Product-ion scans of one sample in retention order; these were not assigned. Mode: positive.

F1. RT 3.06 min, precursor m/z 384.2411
# m/z, Abund
133.088, 49
160.101, 41
206.130, 36
248.150, 65
262.160, 36
320.154, 42
336.201, 67
375.728, 100
380.227, 57
382.203, 58

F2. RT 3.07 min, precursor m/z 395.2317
# m/z, Abund
169.105, 41
248.144, 47
279.132, 36
279.173, 44
292.169, 41
336.201, 89
376.230, 75
380.221, 45
386.713, 66
387.216, 100

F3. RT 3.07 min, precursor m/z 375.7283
# m/z, Abund
89.057, 58
133.082, 100
142.088, 75
160.099, 67
192.176, 56
220.090, 68
248.133, 64
249.149, 59
292.175, 82
306.187, 56

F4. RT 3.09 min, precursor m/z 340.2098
# m/z, Abund
89.060, 47
91.073, 19
102.071, 12
124.079, 22
133.085, 100
134.089, 20
134.113, 12
177.114, 40
183.115, 12
313.210, 14

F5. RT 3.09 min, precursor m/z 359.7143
# m/z, Abund
89.059, 100
133.085, 54
133.101, 45
165.092, 26
217.096, 32
218.110, 27
240.111, 26
340.202, 27
340.705, 34
352.203, 26

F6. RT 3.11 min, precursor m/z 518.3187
# m/z, Abund
183.145, 42
210.997, 32
213.100, 39
286.050, 28
329.132, 27
351.058, 29
392.297, 43
426.233, 29
501.296, 28
518.325, 100

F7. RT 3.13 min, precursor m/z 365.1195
# m/z, Abund
91.057, 4
131.067, 4
133.085, 10
156.102, 6
189.126, 4
201.088, 4
239.113, 6
283.144, 5
347.309, 5
365.122, 100

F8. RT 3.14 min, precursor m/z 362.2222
# m/z, Abund
89.059, 67
89.076, 18
133.086, 100
149.022, 10
155.101, 10
168.108, 9
177.111, 49
193.047, 41
221.137, 18
362.223, 47

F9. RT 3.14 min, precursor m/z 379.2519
# m/z, Abund
133.086, 100
155.098, 22
177.113, 37
221.141, 41
243.145, 27
276.146, 18
318.194, 17
362.221, 71
362.734, 24
373.209, 28

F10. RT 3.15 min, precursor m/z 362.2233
# m/z, Abund
89.059, 70
131.074, 31
133.085, 100
133.106, 23
177.109, 32
193.043, 19
194.054, 27
221.137, 23
265.138, 25
343.138, 27

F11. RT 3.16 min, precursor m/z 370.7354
# m/z, Abund
89.060, 57
117.055, 35
133.084, 100
177.109, 49
195.116, 44
221.139, 43
221.149, 47
305.173, 36
353.213, 59
369.174, 36

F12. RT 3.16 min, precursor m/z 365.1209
# m/z, Abund
133.081, 16
207.138, 15
227.058, 20
253.061, 17
304.970, 18
307.155, 24
328.145, 15
356.704, 15
363.210, 19
365.118, 100

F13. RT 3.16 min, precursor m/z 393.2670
# m/z, Abund
96.076, 65
177.113, 60
178.115, 93
185.094, 62
306.181, 62
309.221, 65
314.894, 47
359.144, 100
391.201, 84
391.671, 69

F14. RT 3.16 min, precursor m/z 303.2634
# m/z, Abund
125.122, 21
133.066, 23
149.933, 21
161.098, 18
184.170, 100
185.174, 26
228.053, 34
245.075, 30
268.141, 18
303.263, 100

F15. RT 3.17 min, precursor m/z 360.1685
# m/z, Abund
86.085, 63
89.059, 76
193.053, 58
197.044, 90
199.128, 100
228.114, 60
229.188, 72
262.864, 64
277.149, 72
281.130, 80

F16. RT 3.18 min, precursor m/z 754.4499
# m/z, Abund
131.069, 16
133.084, 11
165.089, 11
256.121, 13
283.175, 14
440.272, 12
599.237, 11
684.403, 11
707.411, 11
754.443, 100

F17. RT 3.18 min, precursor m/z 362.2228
# m/z, Abund
89.061, 100
133.085, 75
134.101, 80
195.122, 69
237.160, 74
294.175, 73
326.242, 84
334.220, 96
345.144, 100
359.208, 77

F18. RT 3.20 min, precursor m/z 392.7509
# m/z, Abund
89.059, 55
133.085, 100
134.091, 12
177.111, 83
199.132, 12
221.140, 19
265.161, 9
309.191, 9
384.236, 36
384.732, 14

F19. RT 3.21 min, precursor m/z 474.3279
# m/z, Abund
115.054, 26
133.088, 22
192.133, 27
211.079, 17
216.115, 18
219.179, 19
388.736, 17
414.712, 21
457.299, 100
474.328, 43

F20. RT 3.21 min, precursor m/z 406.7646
# m/z, Abund
89.058, 10
177.106, 9
262.130, 10
265.158, 10
273.116, 11
308.152, 10
347.017, 10
396.226, 11
405.178, 13
405.244, 100

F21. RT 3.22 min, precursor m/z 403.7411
# m/z, Abund
89.059, 83
133.085, 79
134.110, 46
188.105, 53
197.111, 48
210.116, 53
286.147, 52
392.751, 49
395.227, 100
395.724, 55

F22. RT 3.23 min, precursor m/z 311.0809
# m/z, Abund
85.105, 19
94.062, 20
101.031, 13
157.100, 12
173.132, 18
185.048, 16
205.086, 13
218.022, 60
292.185, 12
311.084, 100

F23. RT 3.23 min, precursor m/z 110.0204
# m/z, Abund
87.003, 29
98.511, 100
110.019, 99

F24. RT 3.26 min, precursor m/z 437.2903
# m/z, Abund
89.060, 48
205.093, 54
206.111, 57
221.138, 93
228.136, 63
243.106, 66
255.131, 53
331.214, 51
383.182, 59
414.227, 100

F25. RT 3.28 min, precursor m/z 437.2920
# m/z, Abund
89.063, 24
131.067, 27
159.097, 23
275.868, 25
330.044, 23
366.714, 31
372.046, 30
435.227, 100
435.679, 30
435.764, 26

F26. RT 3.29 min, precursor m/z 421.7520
# m/z, Abund
103.039, 34
177.112, 36
221.136, 30
235.121, 34
248.088, 28
298.116, 29
357.213, 31
419.226, 100
420.115, 34
420.226, 54

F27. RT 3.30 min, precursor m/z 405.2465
# m/z, Abund
164.921, 21
186.122, 14
209.080, 15
219.137, 15
237.077, 16
281.112, 19
352.203, 20
353.233, 16
403.226, 25
405.247, 100

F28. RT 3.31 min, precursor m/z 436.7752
# m/z, Abund
89.060, 74
103.033, 16
131.070, 16
133.085, 100
177.115, 77
199.125, 19
221.134, 30
243.150, 20
309.191, 20
428.269, 23

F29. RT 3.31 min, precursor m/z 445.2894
# m/z, Abund
80.053, 34
89.061, 26
133.085, 100
161.116, 33
166.088, 22
177.110, 65
427.292, 86
428.286, 45
439.246, 28
439.758, 29

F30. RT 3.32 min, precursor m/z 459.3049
# m/z, Abund
89.057, 76
151.078, 77
177.108, 72
221.138, 76
251.165, 95
271.111, 71
318.714, 100
441.255, 67
450.787, 63
457.737, 61

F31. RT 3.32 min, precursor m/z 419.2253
# m/z, Abund
104.039, 12
151.076, 12
211.071, 12
237.086, 15
269.064, 14
272.156, 14
317.155, 11
360.207, 11
402.092, 18
419.230, 100

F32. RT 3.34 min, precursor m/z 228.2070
# m/z, Abund
89.942, 51
153.022, 44
159.080, 74
163.107, 47
167.075, 66
183.151, 100
191.186, 61
203.027, 75
204.962, 50
211.131, 56

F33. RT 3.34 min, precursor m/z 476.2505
# m/z, Abund
133.114, 38
183.109, 33
194.058, 33
237.076, 42
260.881, 37
413.190, 41
425.687, 50
457.220, 35
473.249, 52
476.251, 100

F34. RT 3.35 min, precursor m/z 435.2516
# m/z, Abund
103.075, 29
133.084, 29
177.108, 22
178.114, 22
183.104, 26
184.067, 16
218.143, 18
228.121, 100
234.169, 15
371.224, 16

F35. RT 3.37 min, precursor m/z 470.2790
# m/z, Abund
89.061, 86
124.998, 34
133.087, 100
232.135, 39
323.144, 36
405.756, 33
459.804, 39
461.268, 34
467.154, 32
467.801, 54

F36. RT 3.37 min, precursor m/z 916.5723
# m/z, Abund
206.134, 45
219.121, 48
501.269, 50
603.816, 44
606.231, 53
636.962, 48
711.712, 47
789.964, 61
811.481, 52
916.564, 100

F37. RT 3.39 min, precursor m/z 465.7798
# m/z, Abund
147.097, 35
155.098, 37
173.083, 51
209.108, 35
261.130, 38
263.101, 39
350.161, 42
353.213, 58
463.259, 100
464.269, 61

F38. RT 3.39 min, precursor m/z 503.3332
# m/z, Abund
91.075, 93
133.085, 91
135.092, 75
155.100, 84
177.116, 74
266.175, 85
298.066, 71
315.175, 96
365.005, 74
485.298, 100

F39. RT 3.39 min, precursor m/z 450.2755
# m/z, Abund
89.057, 100
161.120, 81
170.018, 64
286.145, 75
292.179, 90
347.221, 74
391.345, 85
408.175, 64
415.074, 73
450.280, 69

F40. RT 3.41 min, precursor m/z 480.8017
# m/z, Abund
88.036, 20
89.062, 42
103.079, 35
133.084, 100
177.116, 58
230.157, 19
265.149, 17
383.201, 18
472.306, 21
479.224, 31

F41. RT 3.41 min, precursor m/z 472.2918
# m/z, Abund
89.060, 85
101.057, 20
133.084, 100
147.115, 29
163.089, 21
177.111, 40
178.115, 26
205.143, 23
237.073, 26
395.272, 20

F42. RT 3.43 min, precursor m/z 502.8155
# m/z, Abund
89.058, 100
117.056, 13
133.085, 88
134.091, 13
175.095, 15
177.110, 50
397.248, 29
428.768, 13
494.291, 20
501.267, 14

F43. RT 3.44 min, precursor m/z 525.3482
# m/z, Abund
133.083, 100
212.144, 45
215.102, 49
285.973, 48
293.135, 49
317.676, 62
327.005, 59
394.890, 69
523.200, 45
523.782, 62

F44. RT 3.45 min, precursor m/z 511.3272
# m/z, Abund
103.041, 33
104.043, 54
133.086, 100
134.091, 40
177.111, 69
199.112, 32
265.159, 53
494.299, 60
502.804, 64
505.287, 60

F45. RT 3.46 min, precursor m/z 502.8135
# m/z, Abund
103.041, 82
124.084, 24
133.087, 100
134.089, 35
148.094, 22
177.111, 22
191.133, 22
281.154, 32
470.284, 21
485.303, 33

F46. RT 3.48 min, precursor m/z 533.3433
# m/z, Abund
89.057, 21
133.086, 46
177.112, 27
193.047, 100
237.075, 50
309.186, 21
519.239, 27
525.329, 40
525.827, 17
533.341, 25

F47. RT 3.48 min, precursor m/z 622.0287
# m/z, Abund
311.078, 27
312.079, 9
331.956, 5
336.965, 4
393.967, 4
475.991, 4
477.999, 4
540.009, 5
620.380, 4
622.029, 100

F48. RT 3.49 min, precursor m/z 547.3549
# m/z, Abund
89.060, 51
133.083, 37
134.089, 85
177.111, 56
221.132, 45
296.183, 35
538.833, 61
545.284, 100
545.783, 79
547.348, 60

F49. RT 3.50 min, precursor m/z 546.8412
# m/z, Abund
87.041, 15
89.060, 34
102.064, 14
133.083, 60
177.111, 100
221.135, 32
283.174, 14
353.215, 23
545.266, 20
546.841, 24

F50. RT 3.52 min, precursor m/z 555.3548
# m/z, Abund
80.056, 53
89.058, 85
133.086, 100
178.115, 53
221.138, 68
276.154, 48
546.849, 47
547.337, 45
549.329, 55
552.331, 43

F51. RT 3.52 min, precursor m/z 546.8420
# m/z, Abund
133.086, 78
147.096, 29
177.110, 100
221.143, 26
228.125, 38
232.121, 26
265.177, 28
335.193, 24
341.181, 27
529.318, 72

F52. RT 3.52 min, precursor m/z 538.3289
# m/z, Abund
89.062, 100
133.086, 72
165.989, 34
177.114, 38
196.128, 34
221.136, 80
265.161, 37
269.083, 34
358.252, 37
531.813, 62

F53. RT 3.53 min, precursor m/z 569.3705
# m/z, Abund
89.057, 58
133.086, 81
177.111, 100
199.116, 27
221.134, 57
265.161, 40
327.201, 21
567.294, 30
567.812, 20
569.378, 25

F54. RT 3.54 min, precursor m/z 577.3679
# m/z, Abund
133.084, 59
177.113, 100
193.048, 79
237.072, 54
559.366, 16
563.266, 36
568.854, 28
569.359, 26
571.834, 16
577.373, 59

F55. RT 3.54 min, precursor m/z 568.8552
# m/z, Abund
89.058, 19
102.068, 35
133.084, 100
166.088, 24
177.111, 44
199.121, 24
221.136, 35
309.192, 29
565.835, 20
568.851, 21

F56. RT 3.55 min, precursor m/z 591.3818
# m/z, Abund
133.084, 100
177.111, 45
180.101, 43
199.091, 43
233.978, 39
265.161, 48
317.081, 40
393.216, 38
589.305, 35
591.386, 34

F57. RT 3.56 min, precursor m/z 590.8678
# m/z, Abund
89.062, 37
102.066, 14
117.093, 12
131.069, 21
133.085, 100
177.109, 32
178.115, 14
221.136, 42
309.184, 17
589.310, 18

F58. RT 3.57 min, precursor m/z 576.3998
# m/z, Abund
89.060, 43
124.079, 32
133.085, 100
193.049, 26
199.134, 30
398.204, 24
559.364, 40
563.252, 26
574.229, 25
576.397, 68

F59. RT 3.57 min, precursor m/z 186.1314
# m/z, Abund
114.973, 23
127.093, 41
145.102, 5
163.110, 65
163.157, 12
167.116, 30
181.131, 42
181.949, 15
186.128, 100

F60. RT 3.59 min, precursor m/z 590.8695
# m/z, Abund
133.084, 100
160.073, 34
177.111, 42
221.137, 43
237.073, 48
295.687, 45
339.716, 39
573.355, 37
588.318, 42
589.334, 46

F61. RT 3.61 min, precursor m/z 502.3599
# m/z, Abund
103.078, 17
133.086, 14
147.098, 15
203.117, 10
205.140, 9
485.333, 72
486.327, 28
488.217, 10
499.242, 10
502.359, 100

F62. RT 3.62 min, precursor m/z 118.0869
# m/z, Abund
86.945, 12
118.085, 100

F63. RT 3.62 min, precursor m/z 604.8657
# m/z, Abund
89.058, 59
133.086, 100
133.141, 31
199.128, 36
265.165, 31
338.214, 27
397.736, 27
486.322, 25
527.690, 26
573.356, 29

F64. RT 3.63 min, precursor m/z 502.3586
# m/z, Abund
89.063, 10
103.039, 12
205.142, 18
263.177, 10
296.213, 10
485.334, 98
486.333, 20
500.233, 13
500.342, 14
502.360, 100

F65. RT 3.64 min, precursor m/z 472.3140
# m/z, Abund
87.042, 45
101.060, 35
129.058, 21
147.103, 32
175.097, 22
263.149, 26
268.096, 21
455.281, 100
455.368, 20
456.051, 21

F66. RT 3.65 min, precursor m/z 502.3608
# m/z, Abund
89.064, 25
103.076, 48
147.108, 39
191.124, 29
342.756, 23
402.144, 25
485.331, 100
486.326, 28
500.344, 21
502.364, 73

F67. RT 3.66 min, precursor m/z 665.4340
# m/z, Abund
133.090, 35
134.088, 13
193.051, 19
239.097, 13
441.269, 15
622.031, 100
647.406, 14
651.325, 26
656.922, 22
665.424, 28

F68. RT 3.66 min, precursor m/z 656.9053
# m/z, Abund
89.058, 68
133.086, 35
177.108, 48
183.111, 34
221.135, 100
315.137, 35
353.206, 42
648.392, 51
655.330, 66
656.900, 36

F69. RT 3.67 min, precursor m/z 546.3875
# m/z, Abund
89.057, 18
97.068, 23
103.076, 22
205.142, 18
220.162, 18
338.105, 28
512.982, 27
529.349, 40
530.347, 50
546.389, 100

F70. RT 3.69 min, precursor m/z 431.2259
# m/z, Abund
89.068, 20
103.044, 14
133.085, 21
177.110, 28
221.136, 16
225.096, 16
228.119, 100
243.102, 14
310.241, 15
407.079, 18

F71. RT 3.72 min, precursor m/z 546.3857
# m/z, Abund
93.072, 26
101.059, 33
103.076, 23
133.087, 45
147.102, 30
194.055, 23
233.077, 23
518.811, 28
529.352, 60
546.383, 100

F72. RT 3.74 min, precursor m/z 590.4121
# m/z, Abund
89.060, 9
133.087, 12
147.107, 12
166.088, 7
192.125, 7
559.319, 7
573.392, 11
574.390, 8
588.388, 7
590.409, 100

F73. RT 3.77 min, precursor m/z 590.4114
# m/z, Abund
87.047, 17
133.085, 30
147.098, 16
188.967, 16
228.118, 22
391.091, 17
573.397, 22
577.331, 15
588.387, 20
590.410, 100

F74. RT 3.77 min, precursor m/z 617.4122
# m/z, Abund
133.088, 100
231.118, 48
262.184, 50
292.818, 54
349.977, 56
351.232, 45
413.263, 49
439.299, 45
459.133, 46
617.415, 62

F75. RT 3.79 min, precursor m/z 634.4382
# m/z, Abund
133.084, 20
147.060, 11
249.156, 17
287.132, 13
299.188, 11
588.355, 17
617.400, 22
625.420, 12
632.429, 14
634.440, 100

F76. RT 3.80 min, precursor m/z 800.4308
# m/z, Abund
193.045, 100
194.046, 35
237.080, 36
291.018, 35
386.722, 32
399.196, 26
534.343, 26
797.670, 28
797.997, 38
800.419, 57

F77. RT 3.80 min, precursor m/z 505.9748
# m/z, Abund
89.062, 34
89.070, 37
131.061, 33
133.086, 97
175.094, 37
177.112, 100
194.033, 40
221.141, 85
260.775, 36
378.176, 36

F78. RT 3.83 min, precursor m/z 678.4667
# m/z, Abund
147.101, 15
213.940, 17
267.175, 16
327.122, 15
331.149, 16
369.238, 15
385.157, 14
395.259, 15
676.431, 20
678.470, 100

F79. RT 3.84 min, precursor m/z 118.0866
# m/z, Abund
118.087, 100

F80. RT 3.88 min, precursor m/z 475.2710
# m/z, Abund
101.058, 40
132.101, 44
142.094, 39
161.116, 35
191.112, 39
193.048, 99
237.077, 100
238.070, 47
418.212, 35
455.319, 59

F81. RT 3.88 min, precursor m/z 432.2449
# m/z, Abund
89.060, 28
103.082, 17
133.087, 34
177.113, 16
228.122, 100
238.955, 17
282.102, 21
302.686, 16
327.196, 16
432.239, 32

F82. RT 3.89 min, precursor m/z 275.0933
# m/z, Abund
113.961, 14
148.961, 18
148.987, 100
166.960, 10
208.127, 10
211.145, 16
217.026, 17
229.163, 16
233.058, 10
275.092, 12

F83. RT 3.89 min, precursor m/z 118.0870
# m/z, Abund
117.087, 19
118.086, 100
118.110, 2
118.128, 3

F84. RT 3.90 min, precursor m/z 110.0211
# m/z, Abund
89.008, 53
90.007, 23
99.010, 52
110.020, 100

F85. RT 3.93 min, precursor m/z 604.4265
# m/z, Abund
103.037, 30
133.090, 33
161.117, 35
219.138, 17
221.136, 17
247.164, 23
276.161, 17
363.191, 17
587.400, 23
604.429, 100

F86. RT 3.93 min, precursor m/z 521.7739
# m/z, Abund
90.060, 13
132.046, 11
177.108, 18
193.048, 100
194.050, 17
237.078, 78
249.054, 12
315.150, 14
519.306, 25
521.773, 26

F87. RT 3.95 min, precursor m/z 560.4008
# m/z, Abund
87.046, 34
114.077, 40
228.117, 54
249.172, 35
295.213, 36
350.974, 36
411.201, 33
452.758, 37
501.781, 46
560.394, 100

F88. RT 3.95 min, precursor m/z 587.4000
# m/z, Abund
133.087, 54
147.103, 100
148.102, 39
175.097, 35
202.071, 41
325.198, 40
424.226, 40
560.120, 62
572.348, 44
584.473, 33

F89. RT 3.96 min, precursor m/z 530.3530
# m/z, Abund
102.067, 58
133.084, 82
149.023, 82
193.050, 100
237.080, 74
265.165, 58
332.222, 50
404.730, 52
514.329, 53
520.249, 49

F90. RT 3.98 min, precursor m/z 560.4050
# m/z, Abund
193.048, 100
194.052, 34
226.979, 26
228.122, 42
237.074, 31
371.188, 29
543.356, 30
546.282, 29
554.805, 35
558.385, 29

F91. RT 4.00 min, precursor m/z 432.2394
# m/z, Abund
155.108, 34
215.132, 28
228.083, 32
228.122, 100
275.196, 26
311.224, 96
312.216, 37
346.281, 26
375.236, 28
395.215, 28

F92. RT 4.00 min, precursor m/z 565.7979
# m/z, Abund
133.093, 15
177.115, 16
193.050, 100
228.115, 12
237.074, 40
248.166, 16
363.179, 12
559.302, 12
563.343, 16
563.389, 17

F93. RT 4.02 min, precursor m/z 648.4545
# m/z, Abund
103.074, 17
193.054, 16
264.184, 18
311.185, 19
438.265, 19
497.331, 16
554.434, 17
646.367, 18
646.441, 41
648.453, 100

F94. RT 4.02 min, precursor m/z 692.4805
# m/z, Abund
133.091, 17
145.074, 12
265.178, 11
339.219, 11
389.186, 11
411.194, 12
685.407, 11
686.072, 14
689.737, 12
692.477, 100

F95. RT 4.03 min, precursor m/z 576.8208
# m/z, Abund
87.046, 25
177.110, 26
193.051, 100
228.121, 25
281.103, 36
321.129, 28
521.334, 31
543.319, 25
545.523, 25
574.381, 27

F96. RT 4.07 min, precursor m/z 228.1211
# m/z, Abund
149.135, 11
163.961, 12
181.092, 11
183.132, 15
185.924, 10
191.147, 12
228.119, 100

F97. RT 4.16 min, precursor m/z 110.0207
# m/z, Abund
98.512, 25
98.688, 5
98.741, 4
110.021, 100

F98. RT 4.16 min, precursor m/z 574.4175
# m/z, Abund
103.072, 23
172.020, 22
177.091, 24
265.167, 20
311.237, 20
334.187, 22
369.157, 27
370.174, 23
371.182, 35
574.420, 100

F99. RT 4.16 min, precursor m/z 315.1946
# m/z, Abund
109.098, 13
149.061, 17
171.113, 14
188.093, 14
195.113, 12
240.149, 14
243.009, 20
255.172, 14
269.188, 13
315.191, 100

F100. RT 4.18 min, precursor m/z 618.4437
# m/z, Abund
117.088, 22
119.106, 22
205.140, 41
228.120, 29
306.187, 23
367.201, 25
393.967, 22
406.230, 21
543.288, 25
618.440, 100

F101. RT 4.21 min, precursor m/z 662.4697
# m/z, Abund
103.040, 19
147.102, 24
221.135, 14
344.186, 14
353.209, 17
562.328, 12
569.403, 13
643.271, 11
645.457, 13
662.464, 100

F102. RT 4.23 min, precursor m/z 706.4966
# m/z, Abund
103.074, 17
191.030, 11
234.133, 11
285.171, 10
321.125, 11
379.241, 9
634.382, 11
691.480, 10
700.693, 15
706.489, 100

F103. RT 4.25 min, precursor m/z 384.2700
# m/z, Abund
147.102, 42
185.112, 38
217.090, 41
239.177, 39
257.190, 58
273.227, 40
303.198, 100
319.223, 49
349.204, 49
367.210, 52

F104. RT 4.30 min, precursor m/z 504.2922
# m/z, Abund
133.090, 9
154.085, 9
177.114, 11
216.082, 7
226.102, 9
228.120, 100
231.130, 8
341.090, 8
500.784, 8
502.335, 13

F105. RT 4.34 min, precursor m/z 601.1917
# m/z, Abund
175.032, 7
177.115, 13
215.031, 7
284.126, 11
291.895, 8
293.099, 7
303.060, 7
325.121, 9
428.207, 7
601.187, 100

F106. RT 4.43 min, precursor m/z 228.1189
# m/z, Abund
101.966, 13
109.098, 5
111.080, 5
136.116, 15
147.949, 19
149.131, 12
163.939, 17
186.955, 15
193.158, 27
228.122, 100

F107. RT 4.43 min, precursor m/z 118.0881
# m/z, Abund
112.977, 20
118.088, 100

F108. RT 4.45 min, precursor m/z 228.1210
# m/z, Abund
81.033, 43
109.100, 36
134.104, 29
175.149, 100
183.095, 26
211.168, 39

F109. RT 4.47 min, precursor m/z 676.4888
# m/z, Abund
89.058, 28
144.077, 25
145.081, 25
147.075, 23
177.108, 35
193.047, 78
347.185, 20
353.257, 18
674.339, 19
676.491, 100

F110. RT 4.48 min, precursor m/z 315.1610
# m/z, Abund
123.117, 33
127.084, 26
155.085, 21
197.128, 41
233.114, 56
243.208, 59
253.194, 100
269.188, 23
271.202, 90
299.200, 33

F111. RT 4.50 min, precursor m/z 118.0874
# m/z, Abund
118.088, 100
118.121, 10

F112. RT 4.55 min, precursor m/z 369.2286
# m/z, Abund
184.180, 29
207.141, 33
243.214, 32
287.195, 36
289.214, 97
290.217, 29
335.223, 100
353.234, 55
367.209, 25
367.256, 26

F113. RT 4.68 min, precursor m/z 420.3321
# m/z, Abund
118.086, 9
206.135, 16
215.051, 9
242.259, 7
257.159, 7
327.236, 7
359.221, 12
376.315, 7
409.122, 8
420.333, 100

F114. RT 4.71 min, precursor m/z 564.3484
# m/z, Abund
228.121, 100
229.122, 15
303.193, 7
315.202, 7
356.221, 8
359.218, 23
360.212, 7
395.184, 7
413.182, 7
544.340, 8

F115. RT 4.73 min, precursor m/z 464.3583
# m/z, Abund
85.063, 76
141.131, 60
145.071, 72
145.103, 65
185.115, 64
189.043, 75
250.165, 100
409.277, 66
439.695, 63
461.298, 61

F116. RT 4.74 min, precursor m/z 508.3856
# m/z, Abund
103.036, 11
254.214, 15
280.193, 13
287.208, 10
309.150, 11
349.714, 11
437.227, 13
462.049, 12
492.358, 18
508.384, 100

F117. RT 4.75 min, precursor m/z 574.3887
# m/z, Abund
133.084, 32
173.075, 20
175.101, 31
193.050, 26
385.089, 30
486.375, 61
516.389, 100
517.380, 30
572.400, 23
574.384, 95

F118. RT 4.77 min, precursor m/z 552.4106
# m/z, Abund
103.037, 8
124.078, 17
228.120, 79
254.212, 11
270.237, 13
301.187, 8
304.189, 9
314.103, 8
345.204, 19
552.412, 100

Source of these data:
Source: Homo sapiens
MS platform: maXis
Study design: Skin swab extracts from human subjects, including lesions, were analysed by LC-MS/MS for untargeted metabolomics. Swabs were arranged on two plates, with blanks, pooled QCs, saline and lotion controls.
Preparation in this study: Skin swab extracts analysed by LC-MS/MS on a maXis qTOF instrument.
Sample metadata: material: skin swab extract
Data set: skin swabs
